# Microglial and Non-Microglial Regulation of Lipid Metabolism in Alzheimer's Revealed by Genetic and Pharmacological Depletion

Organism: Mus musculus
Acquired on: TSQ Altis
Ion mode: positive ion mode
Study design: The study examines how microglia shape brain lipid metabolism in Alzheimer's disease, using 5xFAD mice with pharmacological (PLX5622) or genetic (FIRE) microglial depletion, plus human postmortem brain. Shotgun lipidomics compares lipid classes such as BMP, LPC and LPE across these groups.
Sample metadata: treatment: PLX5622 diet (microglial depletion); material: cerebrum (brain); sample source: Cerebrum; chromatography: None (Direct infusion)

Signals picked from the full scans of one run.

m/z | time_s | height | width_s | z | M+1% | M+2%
975.4 | 18 | 4.6e3 | 6 | - | - | -
680.6 | 19 | 1.6e5 | 3 | - | - | -
811.2 | 19 | 1.1e4 | 2 | - | - | -
723.3 | 19 | 7.3e3 | 3 | - | - | -
772.7 | 20 | 9.3e3 | 3 | - | - | -
765.7 | 20 | 8.5e3 | 4 | - | - | -
830.1 | 20 | 6.4e3 | 3 | - | - | -
717.4 | 20 | 5.7e3 | 3 | - | - | -
706.5 | 21 | 9.2e3 | 4 | - | - | -
796.9 | 21 | 5.9e3 | 10 | - | - | -
745.5 | 50 | 4.5e6 | 23 | - | - | -
740.6 | 50 | 3.2e6 | 23 | 1 | 43 | -
750.5 | 50 | 2.6e6 | 23 | - | - | -
765.5 | 50 | 1.9e6 | 23 | 1 | 70 | -
733.5 | 50 | 1.4e6 | 30 | - | - | -
737.5 | 50 | 1.2e6 | 23 | 1 | 56 | -
732.5 | 50 | 1.2e6 | 26 | - | - | -
804.6 | 50 | 1.0e6 | 23 | - | - | -
776.5 | 50 | 9.9e5 | 23 | - | - | -
755.5 | 50 | 9.6e5 | 23 | - | - | -
769.5 | 50 | 9.0e5 | 23 | - | - | -
832.6 | 50 | 7.4e5 | 24 | - | - | -
774.6 | 50 | 7.1e5 | 23 | - | - | -
833.6 | 50 | 6.6e5 | 23 | - | - | -
837.6 | 50 | 5.7e5 | 23 | 1 | 76 | -
839.6 | 50 | 4.1e5 | 23 | - | - | -
850.5 | 50 | 1.9e5 | 23 | - | - | -
889.6 | 50 | 1.8e5 | 23 | 1 | 10 | -
894.5 | 50 | 1.7e5 | 22 | - | - | -
857.4 | 50 | 1.6e5 | 22 | - | - | -
915.5 | 50 | 1.5e5 | 26 | - | - | -
906.6 | 50 | 1.4e5 | 30 | 1 | 17 | -
872.6 | 50 | 1.4e5 | 23 | - | - | -
910.5 | 50 | 1.3e5 | 26 | - | - | -
911.6 | 50 | 1.3e5 | 26 | - | - | -
822.8 | 50 | 1.2e5 | 26 | - | - | -
908.5 | 50 | 9.7e4 | 32 | 1 | 45 | -
942.6 | 50 | 9.2e4 | 34 | - | - | -
922.5 | 50 | 8.3e4 | 26 | - | - | -
900.6 | 50 | 8.2e4 | 23 | - | - | -
